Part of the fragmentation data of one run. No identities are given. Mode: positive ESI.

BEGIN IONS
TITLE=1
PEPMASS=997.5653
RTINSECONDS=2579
621.3448 100
977.6086 81
979.7353 79
978.7020 43
961.7319 23
622.3765 16
603.3340 14
249.0514 10
959.6928 10
721.5813 8
994.7872 7
980.7396 7
960.7252 6
363.1603 6
705.4524 5
589.3392 5
995.8355 4
619.4138 4
623.4434 4
341.2134 4
653.3167 3
604.5060 3
783.5988 3
845.5817 3
963.6980 3
747.8307 3
965.7617 3
655.4694 3
717.1693 2
748.9167 2
943.8028 2
637.4622 2
339.4000 2
706.5414 2
962.7801 2
635.2795 2
END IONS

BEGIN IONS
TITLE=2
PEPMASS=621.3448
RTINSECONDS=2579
603.3013 100
249.1731 61
589.4438 38
585.3868 15
604.4291 14
231.0998 7
590.4221 7
571.4175 6
601.5942 5
587.5146 2
END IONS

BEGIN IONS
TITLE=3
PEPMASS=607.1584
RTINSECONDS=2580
480.9879 100
378.0556 24
355.8517 22
472.3583 22
585.0750 17
385.3119 17
221.2770 15
265.2762 13
273.7908 13
341.3915 13
563.1922 13
177.2017 12
591.5089 12
334.0180 11
133.1345 11
243.1750 8
473.1245 8
199.1542 8
585.7410 7
309.2951 7
421.8993 7
399.7603 6
564.2826 5
598.4442 4
400.4255 4
317.7023 4
553.9271 3
491.5832 3
443.4858 3
161.1984 3
353.2937 3
296.2768 3
282.3322 3
447.4703 3
532.4077 3
458.9373 2
END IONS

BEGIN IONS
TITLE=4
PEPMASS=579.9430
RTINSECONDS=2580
570.7882 100
571.6539 58
459.0799 17
560.8647 8
569.2652 6
561.5646 6
562.4347 5
363.9209 5
527.1320 4
195.1938 4
459.9516 4
273.8253 3
341.8263 3
563.5325 3
385.8151 3
229.9080 2
317.7225 2
549.1813 2
357.2949 2
133.0864 2
END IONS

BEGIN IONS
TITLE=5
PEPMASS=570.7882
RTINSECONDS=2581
458.8303 100
450.4964 43
459.4889 34
363.8510 29
342.1097 22
221.1836 22
428.4962 20
133.1768 20
437.0340 16
548.8342 16
265.1614 15
251.8331 14
527.1959 14
319.7828 14
243.1221 12
357.4113 11
385.9224 11
199.1779 9
341.2025 8
295.8337 8
560.8968 8
414.9308 7
517.2009 6
547.5574 6
400.6649 6
309.2057 6
312.8679 6
549.6098 5
408.0226 5
561.9367 4
406.3629 4
208.0520 4
524.4969 4
525.8264 4
283.2534 4
384.2066 4
END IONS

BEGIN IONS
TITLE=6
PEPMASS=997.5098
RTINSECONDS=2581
621.4354 100
979.6667 81
977.6697 66
978.6848 41
961.7620 25
622.4708 18
603.3737 13
976.9824 12
994.8980 11
249.1305 11
959.7180 10
960.8726 6
721.4538 5
653.4450 5
363.1882 5
589.5066 5
705.4996 5
995.8073 5
731.8804 4
747.4895 4
980.6630 4
619.3369 4
604.4418 4
963.3926 4
357.3279 4
943.5856 4
849.6357 4
341.2560 3
965.5869 3
654.4676 3
375.3524 3
749.6584 3
655.4868 2
623.4697 2
783.3166 2
729.8792 2
END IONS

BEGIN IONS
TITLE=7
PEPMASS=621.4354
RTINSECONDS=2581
603.3354 100
249.0966 65
589.3632 35
604.4948 17
585.5178 16
231.1737 6
590.5098 5
586.6227 4
571.5164 4
217.0254 2
601.2073 2
END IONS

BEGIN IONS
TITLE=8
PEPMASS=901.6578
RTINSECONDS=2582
883.5647 100
869.6844 40
884.6551 36
249.0797 22
870.6318 17
881.7192 7
231.1463 3
603.6240 3
733.7081 3
867.8281 2
END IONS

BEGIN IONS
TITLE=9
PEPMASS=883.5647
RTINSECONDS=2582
249.0816 100
529.3602 78
585.3703 56
603.3545 26
231.0479 22
586.4870 17
530.5367 14
435.5210 12
449.3065 11
604.4872 10
653.4036 10
217.0469 9
357.3306 9
571.4023 6
881.7766 6
849.5688 4
601.5359 4
852.7361 4
863.9390 3
633.7963 3
865.1634 3
809.6701 3
305.1027 2
509.4412 2
249.8976 2
590.7090 2
END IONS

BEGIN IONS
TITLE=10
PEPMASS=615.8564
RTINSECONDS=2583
607.1572 100
480.8776 17
481.5827 10
608.2244 8
378.0385 6
400.1152 4
598.1562 4
585.2677 4
251.7891 4
273.9012 4
356.0117 4
341.1790 4
563.8382 4
562.9970 3
229.8365 3
385.2793 3
421.7473 3
472.3370 3
317.8693 3
221.1534 2
599.1897 2
177.1419 2
333.9870 2
END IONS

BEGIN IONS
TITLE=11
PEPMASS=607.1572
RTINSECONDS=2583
481.0126 100
355.8793 33
472.4432 29
377.7168 27
251.7327 26
585.1140 21
385.3563 17
341.2244 14
591.4322 14
562.9443 14
333.8315 14
265.0987 13
400.0661 12
177.2102 11
481.9062 11
563.6389 11
207.8388 10
378.4665 10
199.1986 10
243.2582 10
421.7601 9
309.1936 7
437.0140 6
353.1970 6
564.5164 5
541.2460 5
561.4222 5
447.5387 5
397.2962 4
554.2947 4
473.5257 3
441.4761 3
427.6856 3
443.9224 3
567.5554 3
415.7135 3
END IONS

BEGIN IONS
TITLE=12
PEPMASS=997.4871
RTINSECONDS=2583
621.4619 100
979.6730 93
977.5529 81
978.6312 49
622.5807 24
961.7703 23
603.3872 16
249.1688 12
959.6480 12
994.9116 11
620.8301 10
960.8220 8
653.3454 7
619.3539 7
705.4520 7
589.4564 6
721.4023 6
995.8510 5
357.4327 5
849.6077 4
363.1118 4
341.2431 4
943.5845 4
980.8389 4
845.5913 4
637.3295 3
965.6378 3
375.4565 3
747.7352 3
964.3348 3
963.1885 3
643.5068 3
655.4675 3
783.4345 3
717.3703 3
749.7996 3
END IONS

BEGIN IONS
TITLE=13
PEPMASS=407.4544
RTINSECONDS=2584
360.3399 100
361.4076 23
362.3753 5
END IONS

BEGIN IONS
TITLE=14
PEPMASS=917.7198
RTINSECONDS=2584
899.7393 100
900.6990 31
899.0691 13
621.5155 8
669.5298 8
897.6480 7
249.1337 6
641.4039 4
373.3634 4
881.6500 3
363.1933 3
885.8120 3
643.4582 2
603.5126 2
637.2608 2
END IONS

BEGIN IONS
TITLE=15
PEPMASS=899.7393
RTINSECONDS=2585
881.6074 100
867.6885 41
882.6437 21
249.1076 21
603.4274 8
868.7307 8
585.4789 7
621.5359 6
879.7730 4
586.3674 2
END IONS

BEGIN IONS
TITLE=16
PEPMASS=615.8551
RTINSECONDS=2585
606.9770 100
607.6559 50
481.1084 29
377.9774 9
356.0220 9
399.9209 7
598.7886 5
585.2327 5
385.3833 5
229.7592 5
481.9090 5
273.7365 4
421.7617 4
317.7892 4
341.3140 4
562.9633 4
177.1436 3
133.1516 3
472.5501 3
422.3964 3
608.5837 3
444.0196 3
563.6161 3
334.0114 3
265.1705 3
406.0384 2
564.4101 2
END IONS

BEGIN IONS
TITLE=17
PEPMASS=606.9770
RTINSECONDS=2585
481.0241 100
563.0391 28
251.8164 22
585.1162 20
221.2284 20
399.7821 20
355.9020 19
377.8100 19
472.3784 18
333.9292 17
591.3092 15
385.3610 14
341.2634 11
133.1455 8
265.2509 8
295.9012 7
309.2033 6
353.3300 6
243.0498 5
378.4657 4
421.9812 4
481.9732 4
250.9527 4
561.2336 4
564.2581 4
473.0859 3
339.7652 3
443.8874 3
576.0732 3
428.5217 2
419.3222 2
554.2849 2
447.5162 2
397.3895 2
592.4738 2
END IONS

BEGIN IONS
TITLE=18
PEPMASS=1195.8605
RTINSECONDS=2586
1151.8584 100
341.3062 95
1176.1616 84
397.2769 80
265.1996 75
573.5920 75
309.1808 74
825.2539 73
793.5099 72
617.5180 72
943.7871 71
661.3582 71
1063.6940 68
385.2363 47
1177.7180 45
1001.5212 41
399.3070 40
975.4830 39
1160.0179 38
443.4658 36
799.7448 35
1152.9100 35
855.7990 35
944.7563 34
933.7500 33
838.7537 33
1193.3625 32
913.2834 30
530.4634 28
1017.8672 28
529.4408 28
441.3354 28
442.7363 28
353.1520 27
485.4098 26
1107.7850 25
END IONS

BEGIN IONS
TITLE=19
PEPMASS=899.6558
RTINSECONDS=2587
881.6197 100
867.6137 43
249.1413 27
882.7924 25
603.4099 14
868.7239 10
585.4312 5
621.3375 2
231.0958 2
END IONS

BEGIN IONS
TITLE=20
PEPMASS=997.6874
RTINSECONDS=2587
621.3336 100
977.6193 76
979.6719 76
978.8290 52
961.7068 23
622.4625 22
603.4661 13
959.6194 10
249.0651 9
995.9534 8
980.7158 7
619.4210 7
653.2601 6
341.1165 6
731.6857 6
357.4280 6
705.5103 5
589.4029 5
721.5491 5
960.5994 4
943.7243 4
747.6790 4
868.7858 4
783.4315 4
849.7926 4
994.9094 4
845.6160 3
363.0126 3
623.4672 3
777.6481 3
655.5021 3
748.8637 3
717.1631 3
963.7404 3
604.5735 3
965.6409 3
END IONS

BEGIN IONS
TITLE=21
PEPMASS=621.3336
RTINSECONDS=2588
603.4727 100
249.0504 63
589.4459 38
604.5735 17
585.5125 14
231.1401 9
602.7819 7
571.5811 6
590.5686 5
601.3914 4
586.6292 3
216.9905 3
435.4518 2
END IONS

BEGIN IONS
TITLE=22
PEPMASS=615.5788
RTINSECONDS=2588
606.9924 100
481.0961 40
607.6064 33
608.3326 9
598.7197 7
585.1708 7
377.8382 7
295.7850 6
421.9951 6
400.0122 6
251.8358 6
385.2576 5
472.3430 5
562.9117 5
341.2590 4
355.8050 4
229.7841 4
356.4322 4
481.9298 4
221.1684 4
333.8546 3
265.1237 3
564.3410 3
207.8298 3
177.1718 3
317.8570 3
597.7563 2
563.6298 2
443.9464 2
339.8209 2
133.1713 2
309.1903 2
END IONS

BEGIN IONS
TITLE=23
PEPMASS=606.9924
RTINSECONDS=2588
480.9693 100
355.8939 25
472.3701 25
229.8720 20
377.9390 20
563.0999 19
273.7550 19
385.3802 17
177.1928 13
199.2044 13
221.1931 12
265.3301 10
133.1657 10
584.9241 9
399.7174 8
473.0161 8
333.7560 7
482.0108 6
295.7371 6
591.6061 6
422.0868 6
309.2770 6
317.6767 5
590.8729 4
564.4979 4
447.5034 4
436.9288 3
400.6605 3
459.0858 3
585.6307 3
444.2019 3
242.9634 3
541.0707 2
442.7227 2
267.2626 2
596.7806 2
END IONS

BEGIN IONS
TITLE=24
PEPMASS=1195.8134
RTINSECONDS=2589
1152.1837 100
617.3206 91
397.2818 88
385.3565 73
485.4763 55
1089.8455 48
1177.7288 46
1064.5518 45
881.4894 44
1107.7047 41
353.2752 41
1175.9414 41
289.0873 39
309.1722 38
1096.9092 37
573.6771 34
529.4036 33
1108.6908 33
561.5184 31
711.6348 28
705.5847 26
738.3729 25
887.7075 25
733.5611 23
943.6786 22
869.5120 22
913.5626 20
661.5480 19
487.4530 19
1001.6248 19
925.8032 18
310.2312 16
819.5703 15
644.7816 15
1194.1039 14
1081.1166 14
END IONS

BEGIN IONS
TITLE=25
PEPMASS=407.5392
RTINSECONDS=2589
389.2051 100
391.3926 89
388.4613 47
390.3813 43
399.6825 42
340.7770 38
239.2654 31
363.4214 24
163.1446 22
387.6923 17
270.9778 16
226.1423 15
304.1324 13
371.2793 12
372.2141 11
270.2590 11
249.2129 11
370.0954 10
300.0216 10
392.3997 9
265.2911 9
393.7094 9
378.2011 8
345.2393 8
317.3425 8
227.1676 7
295.1315 7
140.1244 7
349.3607 7
353.7177 6
350.2096 6
329.3020 6
366.0590 6
END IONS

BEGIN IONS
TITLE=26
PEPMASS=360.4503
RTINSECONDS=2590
360.4485 100
301.0954 17
300.1417 11
315.0344 5
END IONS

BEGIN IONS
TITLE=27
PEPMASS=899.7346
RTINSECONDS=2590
881.6160 100
867.6255 46
249.1457 20
882.6870 18
603.3827 7
868.7385 6
585.4658 3
231.1960 3
879.6273 2
END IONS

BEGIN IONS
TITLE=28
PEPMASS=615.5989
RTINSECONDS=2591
607.1605 100
480.9107 20
481.5665 13
378.0099 9
608.1954 8
563.2550 7
399.9390 6
273.7422 6
295.8725 5
421.9985 4
385.3232 4
355.8401 4
341.3509 4
585.7020 4
598.7396 4
221.1729 3
584.9725 3
229.8057 3
177.1574 3
317.7666 3
333.8800 3
265.2484 3
472.1886 2
309.3180 2
553.8776 2
END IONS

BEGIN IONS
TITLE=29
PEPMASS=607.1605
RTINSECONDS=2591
480.9799 100
355.9086 29
563.1173 24
221.1572 24
377.7300 19
591.4623 17
333.7552 17
385.4760 15
585.1566 15
341.1070 14
207.7619 13
399.8509 11
177.1814 11
133.1030 10
265.2249 8
199.1490 8
353.2849 7
481.9120 6
464.3451 5
309.2617 5
421.8852 5
295.7814 5
274.3369 4
447.6602 3
230.2436 3
458.8271 3
450.5462 2
508.4577 2
552.6293 2
183.1597 2
252.2953 2
592.8881 2
429.7053 2
540.9936 2
444.3435 2
228.8939 2
END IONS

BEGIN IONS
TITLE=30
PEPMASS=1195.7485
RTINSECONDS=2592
385.3389 100
1107.8555 86
705.3420 80
1151.7119 69
617.2748 64
353.3114 62
573.3115 60
529.4218 60
309.1729 54
943.6631 51
1108.9453 48
441.3062 45
1064.7817 43
341.2388 43
397.3666 39
265.2513 37
755.8572 36
799.7181 34
1192.8993 34
661.1060 31
1165.1400 30
1174.8352 29
749.4366 28
1178.1340 25
843.6628 24
855.7117 23
443.3815 22
485.5327 22
781.5909 18
888.5457 18
1063.6785 18
1152.7273 18
575.6370 18
1133.9391 18
649.1130 16
975.8393 16
END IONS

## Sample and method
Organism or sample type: Halalkaliarchaeum desulfuricum
Acquired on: LTQ XL
Setting: hypersaline lake isolate
Material: archaeal biomass lipid extract
Project: Lipidome of archaea From Hypersaline Lakes2
Keywords: amylolytic natronoarchaea, sulfur-respiring haloarchaea, hypersaline lakes, lipids, archaea
